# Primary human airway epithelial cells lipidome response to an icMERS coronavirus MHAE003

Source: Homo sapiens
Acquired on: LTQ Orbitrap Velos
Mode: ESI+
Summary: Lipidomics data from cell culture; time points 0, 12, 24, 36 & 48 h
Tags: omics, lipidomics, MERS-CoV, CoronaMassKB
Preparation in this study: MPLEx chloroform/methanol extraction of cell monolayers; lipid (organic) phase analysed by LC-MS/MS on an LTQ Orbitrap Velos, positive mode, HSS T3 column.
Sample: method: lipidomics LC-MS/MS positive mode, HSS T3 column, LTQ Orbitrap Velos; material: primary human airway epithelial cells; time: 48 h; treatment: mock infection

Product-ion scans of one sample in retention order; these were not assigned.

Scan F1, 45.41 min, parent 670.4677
**Major [>30%]** 91.054 129.055
**Moderate [10-30%]** 105.033 111.044 413.326
**Minor [<10%]** 109.101 267.268 331.130 387.193 395.317 513.266 569.328

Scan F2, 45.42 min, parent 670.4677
**Major [>30%]** 625.593
**Moderate [10-30%]** 413.453 519.488
**Minor [<10%]** 533.495 607.550 624.919

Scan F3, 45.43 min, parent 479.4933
**Major [>30%]** 423.414 434.530 462.532
**Moderate [10-30%]** 406.667 419.659 437.526 443.724 447.703
**Minor [<10%]** 135.171 137.126 151.128 169.131 177.198 181.225 210.147 351.760 353.371 395.652 407.663 424.460 432.365 435.533 451.719 470.690

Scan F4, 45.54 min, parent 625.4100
**Major [>30%]** 515.501 517.545 533.532 607.585
**Moderate [10-30%]** 251.203 569.528
**Minor [<10%]** 201.160 341.282 387.304 411.459 503.544 568.559

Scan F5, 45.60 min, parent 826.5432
**Major [>30%]** 184.130 641.763 808.732
**Moderate [10-30%]** 388.227 513.248 642.827 643.733 685.827 697.716 714.818 738.645 739.647 741.986 752.581 766.893 767.681 768.701 790.928 792.941 809.666
**Minor [<10%]** 307.153 445.418 464.112 467.409 543.952 606.905 727.933 749.827

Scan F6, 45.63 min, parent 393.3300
**Major [>30%]** 109.100 123.141 137.143 151.136 165.208 183.202 197.221 207.249 211.224 221.273 235.285 267.337 295.361 309.386 376.367
**Moderate [10-30%]** 95.121 97.135 111.146 125.085 141.185 149.152 155.152 181.189 305.378 336.385
**Minor [<10%]** 333.370

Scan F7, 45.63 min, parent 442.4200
**Major [>30%]** 341.324 342.327 442.416
**Moderate [10-30%]** 284.267 285.270 301.293 302.296 340.321
**Minor [<10%]** 123.117 124.120 283.263 300.290 386.353

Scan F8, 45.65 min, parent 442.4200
**Major [>30%]** 184.195 343.371 357.395
**Moderate [10-30%]** 286.272 299.350 316.373 328.386 339.868 367.768 387.231 394.743 397.484 414.413
**Minor [<10%]** 130.154 303.177 358.368 375.658 381.652 395.902 406.661 422.405 432.475

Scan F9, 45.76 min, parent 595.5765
**Major [>30%]** 539.429 577.685
**Moderate [10-30%]** 159.165 215.227 231.142 253.234 309.321 483.432 535.536 537.739 538.711 550.675 578.663
**Minor [<10%]** 175.134 287.243 536.856 540.308 549.681 559.624 563.760

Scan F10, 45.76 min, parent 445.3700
**Major [>30%]** 132.138 314.341
**Moderate [10-30%]** 445.366

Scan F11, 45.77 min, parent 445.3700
**Major [>30%]** 132.139 189.162 427.429 429.109
**Moderate [10-30%]** 207.154 403.432
**Minor [<10%]** 161.142 307.282 389.417

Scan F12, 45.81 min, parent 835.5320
**Major [>30%]** 473.387 479.430 481.429 499.436 575.711 748.873 750.629 759.992 776.854 817.883 818.707
**Moderate [10-30%]** 283.254 356.187 358.272 471.394 549.849 577.664 580.815 581.633 611.671 697.786 705.869 715.823 721.039 775.847 778.079 778.907 789.922

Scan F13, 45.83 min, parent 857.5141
**Major [>30%]** 283.083 575.708 597.715
**Moderate [10-30%]** 283.745
**Minor [<10%]** 615.716

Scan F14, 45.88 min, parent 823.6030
**Major [>30%]** 340.321 823.604
**Moderate [10-30%]** 123.117 202.107 284.186 623.499
**Minor [<10%]** 283.263 366.336 402.212

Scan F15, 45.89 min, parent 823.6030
**Major [>30%]** 340.395 623.670
**Moderate [10-30%]** 284.248 402.327 705.783 723.755
**Minor [<10%]** 283.318 422.453 567.522 583.683

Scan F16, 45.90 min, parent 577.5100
**Major [>30%]** 237.269 321.398 559.639
**Moderate [10-30%]** 135.169 136.131 137.172 151.168 163.188 219.237 220.266 267.275 293.365 464.567 503.706 520.702 558.675
**Minor [<10%]** 150.158 153.141 164.175 165.211 221.255 304.378 323.336 465.693 484.692 501.684 517.601 521.654

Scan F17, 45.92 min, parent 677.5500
**Major [>30%]** 184.073
**Moderate [10-30%]** 185.077 186.078
**Minor [<10%]** 125.000

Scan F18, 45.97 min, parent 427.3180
**Major [>30%]** 269.302 371.432 410.416
**Moderate [10-30%]** 129.089 203.233 366.658
**Minor [<10%]** 134.912 183.178 199.177 227.260 270.232 298.753

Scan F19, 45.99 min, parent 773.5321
**Major [>30%]** 184.073
**Moderate [10-30%]** 185.077 339.288 416.188
**Minor [<10%]** 337.275 654.410

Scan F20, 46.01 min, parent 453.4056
**Major [>30%]** 380.450
**Moderate [10-30%]** 96.118 397.395
**Minor [<10%]** 434.689

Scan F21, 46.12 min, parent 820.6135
**Major [>30%]** 227.266 255.277 803.770
**Minor [<10%]** 255.957 802.957

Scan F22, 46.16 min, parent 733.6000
**Major [>30%]** 184.150 675.841 715.874
**Moderate [10-30%]** 185.027 548.596 592.658 657.752 714.854 716.917
**Minor [<10%]** 341.397 342.224 591.826 619.673 638.807 672.797 674.117 675.006 678.536 697.515 709.046 722.122 725.573

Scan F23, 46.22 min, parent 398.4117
**Major [>30%]** 342.365 380.461 381.469
**Moderate [10-30%]** 338.315
**Minor [<10%]** 299.351 341.367

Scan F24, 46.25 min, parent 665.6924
**Major [>30%]** 609.711 647.795
**Moderate [10-30%]** 553.601 605.924 607.783 608.658 630.875 648.817
**Minor [<10%]** 341.662 416.753 419.676 433.665 456.221 475.880 533.812 535.776 541.762 552.616 589.830 591.826 619.432 620.765 629.764 632.099 633.744

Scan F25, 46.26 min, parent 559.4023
**Major [>30%]** 502.857 503.667 540.714 541.626 542.501
**Moderate [10-30%]** 501.581
**Minor [<10%]** 357.377 419.872 429.664 447.545 459.549 513.683 514.537 523.346 524.412

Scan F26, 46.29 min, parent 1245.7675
**Major [>30%]** 880.965 975.855 1043.056 1132.114 1228.187
**Moderate [10-30%]** 471.061 645.645 656.721 696.791 732.364 767.712 775.792 810.889 881.817 957.305 1002.225 1083.686 1084.528 1088.199 1104.247 1235.504
**Minor [<10%]** 627.656 676.830 845.058 944.788 993.899 1122.986 1231.225

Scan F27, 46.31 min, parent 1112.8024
**Major [>30%]** 227.201 283.263
**Moderate [10-30%]** 255.232

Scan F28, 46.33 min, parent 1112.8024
**Major [>30%]** 227.285 284.144 1096.004
**Minor [<10%]** 287.220 481.589 531.635 587.675 813.841 869.917 913.896

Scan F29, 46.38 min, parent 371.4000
**Major [>30%]** 195.036
**Moderate [10-30%]** 116.968
**Minor [<10%]** 268.950 310.996 329.007 353.043

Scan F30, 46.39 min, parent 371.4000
**Major [>30%]** 195.115 259.307 329.122 353.309 355.231
**Moderate [10-30%]** 203.236 241.303 295.077 311.314 315.296 330.046
**Minor [<10%]** 129.074 135.099 147.016 189.245 253.268 354.426

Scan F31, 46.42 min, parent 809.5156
**Major [>30%]** 624.836 668.816 724.774 750.048 750.822 751.716 791.793 792.883
**Moderate [10-30%]** 184.159 449.348 544.542 558.019 568.745 618.712 622.834 623.917 626.854 638.141 667.813 677.837 681.601 698.826 713.649 735.800 766.755 767.611
**Minor [<10%]** 614.742 652.037

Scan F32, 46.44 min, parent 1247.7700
**Major [>30%]** 361.413 882.681 885.774 956.967 960.280 1045.068 1135.023 1145.151 1190.178 1197.281 1229.899
**Moderate [10-30%]** 323.157 325.310 405.365 575.918 610.448 625.699 657.487 701.979 881.703 883.929 1006.955 1037.964 1046.116 1047.441 1086.068 1131.161 1188.061

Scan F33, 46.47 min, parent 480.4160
**Major [>30%]** 434.524 463.537
**Moderate [10-30%]** 424.512 435.527
**Minor [<10%]** 212.243 438.754 443.695 444.705 445.691 447.665 448.694 450.665 451.698 452.651

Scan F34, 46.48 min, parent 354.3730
**Major [>30%]** 103.107 175.168 337.419

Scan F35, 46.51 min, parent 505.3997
**Major [>30%]** 449.432 487.651
**Moderate [10-30%]** 448.472
**Minor [<10%]** 417.500 445.539 459.711

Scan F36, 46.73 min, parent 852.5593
**Major [>30%]** 697.774 767.691 834.682
**Moderate [10-30%]** 362.133 369.325 393.386 403.449 406.764 504.486 553.646 567.479 575.696 592.696 603.703 624.517 633.714 641.767 655.878 682.838 700.686 720.627 729.664 758.241 765.820 778.952 806.754 817.916 835.795

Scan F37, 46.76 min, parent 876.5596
**Major [>30%]** 481.574 691.918 816.785 858.863
**Moderate [10-30%]** 301.242 547.746 551.625 573.772 575.870 616.741 700.730 738.363 764.845 775.757 783.132 791.871 813.953 818.363 818.969 833.456 844.669 859.880
**Minor [<10%]** 576.607 615.845 763.885 777.847 788.992 842.576

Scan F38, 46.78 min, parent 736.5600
**Major [>30%]** 551.671
**Moderate [10-30%]** 549.692 550.699 678.799 718.790
**Minor [<10%]** 184.106 719.736

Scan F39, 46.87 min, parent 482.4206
**Major [>30%]** 464.854
**Moderate [10-30%]** 463.706
**Minor [<10%]** 123.165 383.473 429.500 446.693 466.490

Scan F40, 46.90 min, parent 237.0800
**Major [>30%]** 116.968 195.036
**Moderate [10-30%]** 237.083
**Minor [<10%]** 134.979

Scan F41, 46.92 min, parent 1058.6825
**Major [>30%]** 572.715 896.927
**Moderate [10-30%]** 323.373 554.771 734.960 978.035 1042.090
**Minor [<10%]** 650.807 809.697 879.745 939.877 973.920 999.200

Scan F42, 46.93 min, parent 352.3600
**Major [>30%]** 128.108 142.182 184.236
**Moderate [10-30%]** 84.996 135.149 137.154 185.194 191.206 192.151 226.975 255.080 267.745 304.263 311.301 324.801

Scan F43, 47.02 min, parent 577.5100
**Major [>30%]** 421.653 502.683 558.718 559.701
**Moderate [10-30%]** 150.150 177.225 209.194 503.699 504.675 505.675 519.660 520.643 521.534 541.696 560.669 561.776

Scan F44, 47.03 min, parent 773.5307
**Major [>30%]** 184.073
**Moderate [10-30%]** 185.077 590.482

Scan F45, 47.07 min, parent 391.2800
**Major [>30%]** 113.121 149.080 279.289
**Moderate [10-30%]** 261.101
**Minor [<10%]** 280.006 372.716

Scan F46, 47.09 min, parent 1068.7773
**Major [>30%]** 227.201 255.232 283.263

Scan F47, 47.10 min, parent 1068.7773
**Major [>30%]** 227.284 1052.110
**Moderate [10-30%]** 284.173
**Minor [<10%]** 228.118 515.615 587.750 825.921 1051.489

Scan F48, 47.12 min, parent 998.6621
**Major [>30%]** 512.688 836.854
**Moderate [10-30%]** 494.716 674.789
**Minor [<10%]** 836.115 879.748 980.769

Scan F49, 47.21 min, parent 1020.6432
**Major [>30%]** 858.849
**Moderate [10-30%]** 859.827

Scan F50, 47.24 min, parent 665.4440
**Major [>30%]** 607.704 608.633 609.621 647.803
**Moderate [10-30%]** 533.599 541.740 553.528 646.982
**Minor [<10%]** 419.691 437.884 552.625 591.867 605.713 620.806 648.678

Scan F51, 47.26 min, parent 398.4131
**Major [>30%]** 324.362 368.389 380.388
**Moderate [10-30%]** 282.315 356.389
**Minor [<10%]** 284.332 300.326 310.311 338.380 350.379 354.375
